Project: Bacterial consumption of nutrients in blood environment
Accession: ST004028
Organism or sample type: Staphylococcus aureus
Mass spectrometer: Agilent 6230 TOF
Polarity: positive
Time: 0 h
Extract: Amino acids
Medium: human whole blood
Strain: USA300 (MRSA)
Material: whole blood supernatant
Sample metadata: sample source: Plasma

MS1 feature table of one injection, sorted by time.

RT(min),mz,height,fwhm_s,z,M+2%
13.75,307.140,9.1e3,10,-,-
13.75,203.098,9.0e3,29,-,-
13.75,351.181,8.4e3,22,-,-
13.75,343.851,8.2e3,12,-,-
13.75,272.091,8.1e3,11,-,-
13.77,185.600,1.1e4,61,-,-
13.79,534.281,1.9e4,15,-,-
13.79,217.045,1.4e4,50,-,-
13.79,280.194,1.0e4,10,-,-
13.79,291.113,8.0e3,33,-,-
13.80,127.032,3.2e4,9,-,-
13.80,182.113,2.0e4,31,-,-
13.80,293.145,1.9e4,17,-,-
13.80,263.093,1.3e4,14,-,-
13.80,84.995,1.3e4,27,-,-
13.80,233.082,1.0e4,6,-,-
13.82,305.132,7.8e3,9,-,-
13.84,533.611,3.4e4,15,3,-
13.84,309.142,1.0e4,47,-,-
13.84,383.154,8.4e3,9,-,-
13.84,534.612,8.4e3,11,-,-
13.85,192.075,9.5e3,7,-,-
13.85,262.101,9.3e3,25,-,-
13.87,285.101,1.2e4,41,-,-
13.87,147.980,9.3e3,330,-,-
13.87,266.154,8.3e3,7,-,-
13.87,413.229,7.8e3,32,-,-
13.89,249.107,1.4e4,40,-,-
13.89,445.297,9.5e3,16,-,-
13.90,106.951,1.1e4,325,-,-
13.90,281.152,1.1e4,16,-,-
13.90,327.118,9.3e3,36,-,-
13.90,189.058,8.5e3,18,-,-
13.90,599.291,8.2e3,14,-,-
13.92,268.250,9.3e3,26,-,-
13.92,606.281,9.2e3,19,-,-
13.94,295.154,2.8e4,158,-,-
13.94,598.288,2.6e4,18,2,-
13.94,235.120,1.6e4,18,-,-
13.94,285.107,1.2e4,18,-,-
13.94,595.284,1.1e4,19,2,-
13.94,399.221,1.0e4,15,-,-
13.94,351.186,7.7e3,14,-,-
13.95,84.995,1.4e4,15,-,-
13.95,538.942,8.0e3,14,-,-
13.95,172.087,7.8e3,25,-,-
13.97,587.294,4.7e4,19,2,-
13.97,251.121,2.1e4,149,-,-
13.97,263.091,1.4e4,22,-,-
13.97,609.283,1.1e4,18,2,-
13.97,323.171,9.0e3,27,-,-
13.97,397.525,8.4e3,17,-,-
13.99,262.095,8.2e3,11,-,-
14.00,127.069,2.8e4,5,-,-
14.00,311.152,1.9e4,148,-,-
14.02,254.236,2.4e4,17,-,-
14.02,295.209,1.7e4,9,-,-
14.02,213.103,1.1e4,22,-,-
14.04,281.248,1.2e4,25,-,-
14.04,297.154,8.8e3,20,-,-
14.05,293.149,1.9e4,22,-,-
14.07,192.060,9.0e3,15,-,-
14.09,236.090,9.5e3,10,-,-
14.09,351.181,8.6e3,12,-,-
14.10,223.093,1.6e4,49,-,-
14.10,200.033,9.3e3,11,-,-
14.10,191.066,8.7e3,23,-,-
14.10,641.827,7.8e3,16,2,-
14.12,246.069,1.4e4,19,-,-
14.12,233.088,1.1e4,15,-,-
14.12,251.176,8.3e3,12,-,-
14.14,127.046,3.1e4,15,-,-
14.14,158.967,1.0e4,14,-,-
14.14,277.144,9.5e3,17,-,-
14.14,262.095,9.3e3,11,-,-
14.14,188.059,8.8e3,75,-,-
14.15,428.913,7.9e3,12,-,-
14.17,428.225,1.9e4,22,3,-
14.17,217.043,1.5e4,13,-,-
14.17,249.107,1.4e4,10,-,-
14.17,250.110,1.1e4,6,-,-
14.17,113.047,8.2e3,10,-,-
14.19,271.108,1.8e4,89,-,-
14.19,279.144,1.4e4,25,-,-
14.19,305.126,8.8e3,26,-,-
14.20,383.156,1.1e4,25,-,-
14.20,222.109,1.1e4,23,-,-
14.20,225.208,1.0e4,8,-,-
14.20,277.149,9.6e3,9,-,-
14.20,254.106,8.0e3,14,-,-
14.22,151.626,2.6e4,25,-,-
14.22,171.090,1.5e4,58,-,-
14.22,303.096,8.1e3,26,-,-
14.24,250.181,2.7e4,110,-,-
14.24,192.074,9.1e3,6,-,-
14.24,191.061,8.4e3,6,-,-
14.25,309.147,1.1e4,17,-,-
14.25,247.191,1.0e4,31,-,-
14.25,193.155,7.7e3,61,-,-
14.29,132.090,2.5e4,82,-,-
14.29,189.061,8.7e3,94,-,-
14.29,279.212,7.9e3,44,-,-
14.30,175.027,1.4e4,29,-,-
14.32,237.112,2.6e4,102,-,-
14.32,182.101,2.2e4,12,-,-
14.32,297.280,1.0e4,25,-,-
14.32,351.187,8.4e3,28,-,-
14.34,213.103,1.2e4,24,-,-
14.34,309.142,1.1e4,54,-,-
14.34,307.134,8.2e3,10,-,-
14.34,315.032,7.7e3,8,-,-
14.35,235.123,1.6e4,22,-,-
14.35,205.062,1.4e4,41,-,-
14.35,200.037,9.9e3,10,-,-
14.35,246.124,9.8e3,18,-,-
14.35,216.077,8.6e3,28,-,-
14.35,305.130,8.1e3,8,-,-
14.37,293.147,2.0e4,12,-,-
14.37,246.068,1.5e4,18,-,-
14.37,213.146,1.1e4,103,-,-
14.39,285.101,1.1e4,31,-,-
14.42,251.119,1.9e4,6,-,-
14.42,225.208,1.1e4,9,-,-
14.45,135.014,8.4e3,126,-,-
14.49,272.090,8.9e3,9,-,-
14.49,254.109,8.8e3,9,-,-
14.49,315.028,7.8e3,18,-,-
14.52,127.032,3.4e4,27,-,-
14.52,232.107,9.3e3,4,-,-
14.54,303.095,7.9e3,18,-,-
14.55,171.092,1.5e4,18,-,-
14.55,285.104,1.1e4,45,-,-
14.55,188.058,8.9e3,25,-,-
14.57,170.077,1.1e4,65,-,-
14.57,159.010,9.6e3,9,-,-
14.57,142.080,8.3e3,17,-,-
14.59,293.145,2.0e4,13,-,-
14.59,307.262,1.2e4,12,-,-
14.59,276.082,7.9e3,37,-,-
14.60,127.069,3.0e4,27,-,-
14.60,182.103,2.2e4,14,-,-
14.60,158.967,1.1e4,14,-,-
14.60,277.148,1.1e4,27,-,-
14.60,323.173,7.8e3,14,-,-
14.62,192.073,1.0e4,12,-,-
14.62,302.967,9.0e3,12,-,-
14.64,281.156,1.1e4,20,-,-
14.64,307.137,8.4e3,8,-,-
14.65,293.150,2.0e4,24,-,-
14.65,263.171,1.0e4,50,-,-
14.70,200.034,1.0e4,17,-,-
14.72,351.176,7.9e3,7,-,-
14.74,127.045,3.4e4,23,-,-
14.77,262.093,8.5e3,8,-,-
14.82,200.029,9.7e3,15,-,-
14.82,327.075,9.3e3,6,-,-
14.84,115.081,1.3e4,75,-,-
14.84,263.168,1.0e4,10,-,-
14.84,315.030,7.8e3,32,-,-
14.85,264.217,1.4e4,23,-,-
14.85,175.025,1.2e4,16,-,-
14.85,172.087,9.1e3,47,-,-
14.85,191.064,8.9e3,21,-,-
14.85,280.170,8.3e3,12,-,-
14.89,233.086,1.1e4,8,-,-
14.90,285.100,1.0e4,8,-,-
14.90,216.082,7.8e3,10,-,-
14.92,235.126,1.6e4,11,-,-
14.94,233.089,1.1e4,7,-,-
14.94,351.185,9.2e3,36,-,-
14.95,193.090,2.4e4,152,-,-
14.95,246.123,1.0e4,27,-,-
14.95,262.098,1.0e4,14,-,-
14.95,307.137,9.0e3,7,-,-
14.97,203.063,1.5e4,11,-,-
14.97,288.113,8.4e3,132,-,-
14.99,205.060,1.5e4,69,-,-
14.99,327.142,8.3e3,10,-,-
15.00,213.103,1.3e4,53,-,-
15.00,265.176,1.2e4,128,-,-
15.00,287.091,8.6e3,9,-,-
15.00,254.107,8.1e3,5,-,-
15.02,327.075,9.6e3,10,-,-
15.02,158.081,8.2e3,21,-,-
15.05,222.112,1.1e4,97,-,-
15.05,142.080,7.9e3,20,-,-
15.09,263.169,1.1e4,22,-,-
15.09,188.060,8.6e3,24,-,-
15.09,307.135,8.4e3,10,-,-
15.10,170.079,9.9e3,4,-,-
15.10,262.095,8.9e3,7,-,-
15.12,233.088,1.2e4,6,-,-
15.12,305.129,8.4e3,17,-,-
15.14,280.174,8.4e3,22,-,-
15.14,216.080,8.0e3,8,-,-
15.15,178.124,3.2e4,159,-,-
15.15,84.995,1.4e4,58,-,-
15.17,192.062,1.0e4,20,-,-
15.17,287.094,8.7e3,26,-,-
15.20,277.151,9.8e3,6,-,-
